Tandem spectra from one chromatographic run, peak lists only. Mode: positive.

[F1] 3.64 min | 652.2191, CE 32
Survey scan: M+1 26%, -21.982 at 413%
{"mass_to_charge": [110.072, 234.083, 282.106, 312.118, 339.127, 369.138, 393.131, 395.116, 438.157, 449.121, 484.160, 595.166, 652.219], "rel_int": [28, 7, 20, 11, 33, 75, 7, 13, 13, 7, 7, 5, 100]}

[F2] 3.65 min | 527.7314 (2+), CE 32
{"mass_to_charge": [75.044, 84.044, 84.081, 86.096, 87.055, 88.039, 101.071, 110.071, 126.056, 129.065, 129.103, 133.061, 138.055, 138.091, 141.102, 155.118, 171.081, 183.113, 200.139, 213.098, 216.096, 221.103, 228.131, 244.092, 249.098, 324.138, 359.119, 464.183, 469.215, 471.197, 518.727, 527.729, 584.242, 827.331, 828.311, 950.395], "rel_int": [5, 12, 10, 43, 7, 34, 6, 56, 5, 9, 6, 10, 5, 6, 13, 17, 5, 22, 100, 27, 9, 7, 16, 8, 6, 7, 6, 6, 6, 6, 7, 12, 9, 40, 10, 8]}

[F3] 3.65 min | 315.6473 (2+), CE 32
{"mass_to_charge": [70.066, 84.960, 91.054, 100.022, 102.037, 110.071, 116.071, 119.049, 136.076, 137.080, 165.055, 168.982, 177.102, 182.081, 187.107, 199.091, 202.600, 203.049, 203.102, 205.098, 213.069, 216.597, 227.086, 255.133, 257.034, 267.134, 277.120, 283.055, 283.127, 295.129, 301.062, 307.134, 307.638, 315.648, 432.188, 449.214], "rel_int": [20, 8, 6, 19, 11, 22, 9, 10, 100, 7, 31, 10, 7, 25, 33, 17, 41, 35, 9, 8, 12, 9, 9, 11, 6, 18, 8, 7, 7, 27, 23, 86, 21, 38, 12, 10]}

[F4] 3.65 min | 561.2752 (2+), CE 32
{"mass_to_charge": [84.045, 84.081, 88.943, 101.070, 110.071, 119.170, 129.067, 129.103, 130.050, 143.119, 147.076, 218.116, 229.037, 247.770, 270.610, 275.133, 302.792, 362.169, 498.255, 504.249, 504.582, 511.706, 552.277, 755.869, 975.439], "rel_int": [29, 30, 8, 21, 32, 7, 11, 30, 71, 15, 100, 19, 9, 8, 8, 10, 8, 14, 8, 28, 18, 10, 13, 9, 13]}

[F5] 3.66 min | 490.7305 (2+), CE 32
{"mass_to_charge": [70.065, 84.044, 84.081, 86.097, 110.071, 112.087, 116.072, 129.103, 144.067, 156.077, 178.134, 223.156, 251.147, 259.114, 490.729, 615.277, 730.305, 843.387], "rel_int": [6, 8, 6, 8, 100, 6, 4, 8, 5, 5, 10, 22, 21, 12, 78, 8, 15, 8]}

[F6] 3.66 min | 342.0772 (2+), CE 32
{"mass_to_charge": [70.066, 72.930, 84.044, 84.081, 86.097, 110.072, 116.070, 117.074, 129.102, 159.078, 196.058, 197.064, 210.059, 285.175, 302.793, 324.165, 325.121], "rel_int": [39, 11, 23, 17, 17, 26, 100, 50, 14, 14, 12, 15, 17, 10, 15, 11, 16]}

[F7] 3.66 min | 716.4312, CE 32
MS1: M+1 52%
{"mass_to_charge": [99.278, 129.103, 138.422, 195.065, 424.243], "rel_int": [57, 69, 55, 100, 65]}

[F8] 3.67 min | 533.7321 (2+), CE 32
{"mass_to_charge": [74.060, 84.044, 84.081, 86.097, 101.071, 102.056, 110.071, 120.066, 129.102, 130.050, 133.062, 147.077, 167.092, 195.086, 198.123, 201.123, 203.103, 207.098, 226.118, 231.097, 290.161, 373.183, 394.216, 423.217, 432.224, 467.219, 472.205, 475.745, 476.233, 484.744, 485.245, 524.728, 533.735, 691.337, 691.837, 831.433], "rel_int": [13, 23, 20, 6, 8, 14, 100, 12, 22, 6, 7, 5, 5, 23, 7, 6, 9, 9, 5, 7, 6, 6, 8, 6, 7, 5, 5, 10, 12, 92, 39, 6, 59, 8, 6, 5]}

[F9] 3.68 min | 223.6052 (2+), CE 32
{"mass_to_charge": [56.257, 84.044, 110.072, 129.102, 156.077, 207.032, 208.032, 209.011, 210.014, 226.043, 227.022, 228.022], "rel_int": [5, 5, 7, 6, 9, 100, 20, 30, 6, 91, 40, 5]}

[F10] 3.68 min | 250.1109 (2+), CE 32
{"mass_to_charge": [70.029, 70.065, 86.097, 88.039, 110.071, 132.101, 136.062, 150.018, 156.077, 164.081, 197.098, 207.087, 211.094, 220.100, 220.602, 225.100, 235.080, 253.092, 262.091, 269.161, 290.088, 308.097, 366.174, 367.166, 384.183], "rel_int": [11, 4, 33, 52, 44, 7, 100, 12, 21, 6, 10, 5, 6, 25, 4, 14, 7, 5, 7, 31, 5, 9, 10, 5, 7]}

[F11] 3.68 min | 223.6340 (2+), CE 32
{"mass_to_charge": [84.044, 110.071, 129.102, 156.077, 207.032, 208.033, 209.012, 210.014, 226.044, 227.022, 228.024], "rel_int": [5, 5, 5, 7, 76, 16, 23, 6, 100, 39, 7]}

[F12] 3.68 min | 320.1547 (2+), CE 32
{"mass_to_charge": [64.150, 70.066, 70.524, 75.072, 84.045, 84.081, 88.039, 101.623, 110.071, 126.528, 128.551, 129.103, 130.048, 130.067, 130.086, 152.082, 159.092, 174.039, 188.054, 210.785, 253.093], "rel_int": [4, 7, 5, 5, 7, 19, 9, 6, 28, 5, 5, 8, 6, 12, 6, 6, 6, 100, 19, 4, 9]}

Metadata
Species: Homo sapiens
Acquired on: Thermo Q Exactive HF-X Orbitrap
Birth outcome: Live birth
Material: seminal plasma
Clinical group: normal semen quality
Sample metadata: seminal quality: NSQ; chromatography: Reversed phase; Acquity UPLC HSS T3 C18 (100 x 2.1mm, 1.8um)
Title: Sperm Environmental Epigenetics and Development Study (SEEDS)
